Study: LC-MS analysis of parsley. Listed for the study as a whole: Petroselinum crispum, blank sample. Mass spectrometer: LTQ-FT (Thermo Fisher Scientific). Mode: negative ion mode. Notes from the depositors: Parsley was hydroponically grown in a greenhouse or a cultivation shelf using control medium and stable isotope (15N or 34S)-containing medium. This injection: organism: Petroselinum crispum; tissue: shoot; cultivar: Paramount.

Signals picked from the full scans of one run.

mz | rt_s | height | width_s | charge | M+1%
560.3245 | 2556 | 1.5e4 | 46 | - | -
385.1139 | 2560 | 1.6e5 | 21 | 1 | 15
347.1709 | 2560 | 4.5e4 | 17 | - | -
399.1299 | 2560 | 4.2e4 | 25 | - | -
535.1815 | 2560 | 2.3e4 | 21 | - | -
504.2053 | 2560 | 1.7e4 | 11 | - | -
1051.3875 | 2564 | 1.5e5 | 17 | 1 | 56
463.1829 | 2564 | 7.5e4 | 21 | - | -
975.2951 | 2564 | 7.4e4 | 13 | - | -
964.8386 | 2564 | 3.6e4 | 86 | - | -
709.2739 | 2564 | 2.8e4 | 20 | - | -
387.0950 | 2564 | 2.6e4 | 24 | - | -
413.1088 | 2564 | 2.4e4 | 16 | - | -
545.1871 | 2566 | 1.2e5 | 20 | 1 | 23
383.1350 | 2566 | 1.0e5 | 20 | - | -
625.1408 | 2566 | 1.0e5 | 17 | 1 | 27
761.2494 | 2566 | 8.6e4 | 20 | - | -
341.1241 | 2566 | 7.7e4 | 24 | - | -
945.2766 | 2566 | 7.4e4 | 20 | - | -
441.1977 | 2566 | 6.6e4 | 17 | - | -
433.2075 | 2566 | 5.6e4 | 24 | - | -
497.2233 | 2566 | 5.2e4 | 43 | - | -
1177.3794 | 2566 | 5.0e4 | 17 | - | -
561.1921 | 2566 | 3.9e4 | 13 | - | -
723.1954 | 2566 | 3.6e4 | 20 | - | -
677.2503 | 2566 | 3.0e4 | 17 | - | -
1059.3142 | 2570 | 1.7e5 | 16 | 1 | 58
983.3599 | 2570 | 1.4e5 | 16 | 1 | 49
393.1762 | 2570 | 1.3e5 | 24 | 1 | 15
459.1505 | 2570 | 1.3e5 | 20 | 1 | 14
1082.4057 | 2570 | 8.6e4 | 13 | 1 | 51
349.1864 | 2570 | 6.6e4 | 24 | - | -
475.2168 | 2570 | 5.4e4 | 26 | - | -
413.1461 | 2570 | 3.9e4 | 26 | - | -
519.2125 | 2570 | 3.8e4 | 32 | - | -
584.1601 | 2570 | 3.7e4 | 23 | - | -
1043.4121 | 2570 | 3.7e4 | 13 | - | -
847.0633 | 2570 | 2.1e4 | 24 | - | -
913.3728 | 2573 | 1.0e5 | 14 | - | -
499.2480 | 2573 | 7.0e4 | 23 | - | -
989.3212 | 2573 | 6.7e4 | 20 | - | -
1093.4391 | 2573 | 6.6e4 | 13 | - | -
335.1707 | 2573 | 5.9e4 | 19 | - | -
431.1549 | 2573 | 3.5e4 | 17 | - | -
641.2589 | 2573 | 2.9e4 | 35 | - | -
748.6541 | 2573 | 2.6e4 | 49 | - | -
610.1455 | 2573 | 2.2e4 | 29 | - | -
518.8400 | 2573 | 1.8e4 | 28 | - | -
859.4182 | 2576 | 1.2e5 | 34 | 1 | 41
485.2241 | 2576 | 9.5e4 | 20 | 1 | 26
355.0852 | 2576 | 9.1e4 | 26 | - | -
443.1913 | 2576 | 5.0e4 | 17 | - | -
517.7201 | 2576 | 3.1e4 | 83 | - | -
939.2745 | 2576 | 3.0e4 | 17 | - | -
473.2036 | 2576 | 3.0e4 | 42 | - | -
387.1639 | 2576 | 2.0e4 | 39 | - | -
439.2184 | 2576 | 1.5e4 | 27 | - | -
523.2043 | 2576 | 1.4e4 | 27 | - | -
601.1782 | 2580 | 5.9e4 | 17 | - | -
619.1859 | 2580 | 5.4e4 | 13 | - | -
499.2062 | 2580 | 4.5e4 | 21 | - | -
582.1834 | 2580 | 3.5e4 | 23 | - | -
457.1351 | 2580 | 3.2e4 | 22 | - | -
653.2118 | 2580 | 2.9e4 | 17 | - | -
595.2256 | 2583 | 8.1e4 | 26 | - | -
688.7246 | 2583 | 6.2e4 | 24 | - | -
521.2025 | 2583 | 5.9e4 | 15 | - | -
475.1276 | 2583 | 4.3e4 | 19 | - | -
748.2424 | 2583 | 4.1e4 | 17 | - | -
857.4035 | 2586 | 1.1e5 | 22 | 1 | 47
977.2473 | 2586 | 6.6e4 | 12 | - | -
751.2170 | 2586 | 3.6e4 | 27 | - | -
1107.4094 | 2586 | 3.3e4 | 22 | - | -
769.3859 | 2586 | 2.9e4 | 23 | - | -
639.1567 | 2586 | 2.9e4 | 21 | - | -
581.3161 | 2586 | 2.8e4 | 30 | - | -
431.1907 | 2586 | 1.6e4 | 36 | - | -
846.0825 | 2586 | 1.5e4 | 25 | - | -
419.1924 | 2590 | 8.6e4 | 21 | - | -
651.2669 | 2590 | 8.6e4 | 15 | 1 | 27
763.2820 | 2590 | 5.4e4 | 43 | - | -
379.1972 | 2590 | 4.8e4 | 17 | - | -
557.1893 | 2590 | 4.4e4 | 21 | - | -
373.1864 | 2590 | 2.5e4 | 18 | - | -
435.1875 | 2590 | 2.2e4 | 27 | - | -
539.2363 | 2590 | 1.7e4 | 29 | - | -
713.3703 | 2590 | 1.4e4 | 20 | - | -
511.1484 | 2590 | 1.1e4 | 23 | - | -
647.2180 | 2595 | 1.2e5 | 19 | - | -
695.3451 | 2595 | 2.4e4 | 23 | - | -
345.1550 | 2595 | 1.9e4 | 17 | - | -
479.2399 | 2595 | 1.7e4 | 30 | - | -
417.1767 | 2601 | 1.3e5 | 30 | 1 | 21
395.1922 | 2601 | 1.2e5 | 49 | - | -
441.1979 | 2601 | 5.2e4 | 17 | - | -
495.2086 | 2601 | 4.5e4 | 20 | - | -
461.2379 | 2601 | 4.2e4 | 15 | - | -
547.1311 | 2601 | 3.9e4 | 20 | - | -
637.1364 | 2601 | 2.4e4 | 15 | - | -
413.1085 | 2601 | 2.2e4 | 20 | - | -
